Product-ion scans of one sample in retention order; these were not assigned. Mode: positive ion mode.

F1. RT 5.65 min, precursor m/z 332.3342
mass	relative abundance
332.334	1.000
330.341	0.083
317.246	0.066
309.207	0.078
307.209	0.056
289.202	0.061
284.985	0.091
284.952	0.086
274.100	0.056
270.167	0.167
267.920	0.058
264.859	0.068
245.863	0.066
240.270	0.167
238.856	0.066
217.032	0.066
179.898	0.043
175.028	0.076
166.937	0.066
162.907	0.093
157.020	0.083
148.901	0.068
145.103	0.056
144.917	0.126
135.077	0.088
130.042	0.028
107.968	0.053
91.055	0.361

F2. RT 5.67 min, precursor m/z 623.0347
mass	relative abundance
623.030	0.889
603.449	0.227
539.998	0.674
477.982	0.250
475.999	0.587
459.072	0.238
455.983	0.244
416.967	0.227
415.991	0.465
396.985	0.279
393.972	0.610
348.909	0.256
331.953	0.558
325.961	0.268
311.947	0.366
309.949	0.407
290.924	0.378
289.944	0.860
289.009	0.372
287.954	0.570
269.937	0.372
266.928	0.320
249.960	0.244
247.934	0.593
246.926	0.326
245.938	1.000
230.970	0.314
224.921	0.291
213.870	0.355
212.913	0.395
210.925	0.384
205.921	0.227
182.970	0.238
180.976	0.302
164.900	0.221
123.998	0.238

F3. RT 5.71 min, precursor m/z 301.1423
mass	relative abundance
301.145	1.000
299.197	0.108
295.905	0.108
294.098	0.054
282.034	0.073
279.845	0.095
276.938	0.070
275.125	0.079
257.242	0.092
254.907	0.092
245.069	0.139
244.920	0.149
240.949	0.101
239.969	0.142
239.088	0.101
228.869	0.114
210.924	0.146
204.946	0.177
192.909	0.092
189.021	0.098
188.029	0.095
182.988	0.108
174.877	0.051
165.997	0.142
163.042	0.146
151.955	0.111
149.136	0.130
125.022	0.117
123.078	0.120
94.898	0.095
81.071	0.104

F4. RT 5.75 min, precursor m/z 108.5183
mass	relative abundance
105.016	0.121
104.020	0.088
100.008	0.118
98.008	0.104
97.118	0.047
97.008	0.379
96.010	0.365
95.010	0.096
91.009	0.071
87.058	0.055
87.005	1.000
86.008	0.107
85.007	0.093

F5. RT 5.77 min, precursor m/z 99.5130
mass	relative abundance
98.005	0.163
97.953	0.052
97.010	1.000
96.010	0.309
88.004	0.331
87.004	0.135
85.025	0.089
76.017	0.083

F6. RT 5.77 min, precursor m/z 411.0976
mass	relative abundance
411.098	1.000
394.114	0.098
383.041	0.087
382.862	0.126
378.966	0.038
378.872	0.129
373.279	0.126
372.967	0.108
363.209	0.133
340.968	0.084
336.180	0.084
316.006	0.098
310.955	0.147
293.176	0.171
285.124	0.140
265.271	0.147
261.129	0.087
260.783	0.070
240.831	0.129
224.994	0.108
223.117	0.094
221.118	0.094
205.920	0.091
202.870	0.042
191.005	0.196
187.946	0.133
175.892	0.105
158.016	0.045
157.890	0.087
157.019	0.073
148.902	0.119
129.039	0.119
124.990	0.084
81.032	0.108

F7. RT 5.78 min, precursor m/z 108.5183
mass	relative abundance
106.019	0.169
105.018	0.156
97.011	0.257
96.010	1.000
95.016	0.182
94.012	0.276
90.901	0.130
89.000	0.123
88.003	0.110
87.003	0.588
81.938	0.127
78.002	0.097

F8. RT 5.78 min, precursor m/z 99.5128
mass	relative abundance
97.031	0.072
97.009	1.000
96.012	0.161
90.948	0.107
89.001	0.107
88.006	0.237
87.004	0.294

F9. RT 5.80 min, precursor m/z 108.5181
mass	relative abundance
106.037	0.141
105.016	0.121
99.940	0.082
98.015	0.127
97.006	0.146
96.010	0.865
94.015	0.223
87.004	1.000
77.999	0.141

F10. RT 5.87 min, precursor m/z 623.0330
mass	relative abundance
623.034	1.000
540.812	0.238
540.010	0.528
493.968	0.256
455.984	0.477
433.980	0.210
414.969	0.233
395.957	0.204
391.973	0.216
374.947	0.216
352.941	0.329
337.881	0.204
333.947	0.642
309.941	0.363
292.950	0.329
290.930	0.472
289.948	0.244
286.960	0.199
271.931	0.233
269.935	0.415
268.948	0.222
267.948	0.210
263.078	0.199
248.981	0.199
248.921	0.273
244.936	0.273
243.941	0.835
229.923	0.295
227.926	0.619
208.971	0.244
207.924	0.216
165.939	0.204
156.892	0.204
125.994	0.472
105.011	0.256
104.104	0.227

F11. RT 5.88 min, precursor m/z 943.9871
mass	relative abundance
943.992	1.000
882.767	0.087
864.013	0.126
834.691	0.097
824.940	0.102
810.152	0.136
806.584	0.151
763.603	0.117
758.185	0.209
745.913	0.083
664.717	0.107
656.857	0.146
599.053	0.092
585.707	0.078
551.209	0.136
520.764	0.184
520.025	0.151
512.960	0.151
462.800	0.194
462.079	0.121
435.812	0.097
423.214	0.141
413.789	0.170
388.931	0.170
347.776	0.068
337.117	0.136
296.835	0.160
243.094	0.107
240.126	0.136
239.944	0.117
237.141	0.209
233.015	0.068
205.103	0.165
150.932	0.223
141.066	0.165
107.962	0.209

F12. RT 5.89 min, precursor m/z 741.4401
mass	relative abundance
741.442	1.000
739.741	0.122
739.468	0.057
738.488	0.049
737.501	0.096
718.113	0.043
697.497	0.047
654.403	0.049
626.926	0.046
592.161	0.039
586.314	0.058
581.704	0.038
574.869	0.047
566.555	0.044
556.951	0.038
536.257	0.050
530.097	0.039
516.740	0.057
480.816	0.039
419.177	0.039
408.296	0.043
397.382	0.044
392.719	0.046
365.249	0.038
362.809	0.039
284.925	0.064
271.151	0.046
238.942	0.053
229.112	0.050
210.969	0.044
178.036	0.044
155.070	0.046
150.973	0.061
141.051	0.046
130.078	0.049
86.096	0.058

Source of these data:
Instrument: maXis
Run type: blank
Project: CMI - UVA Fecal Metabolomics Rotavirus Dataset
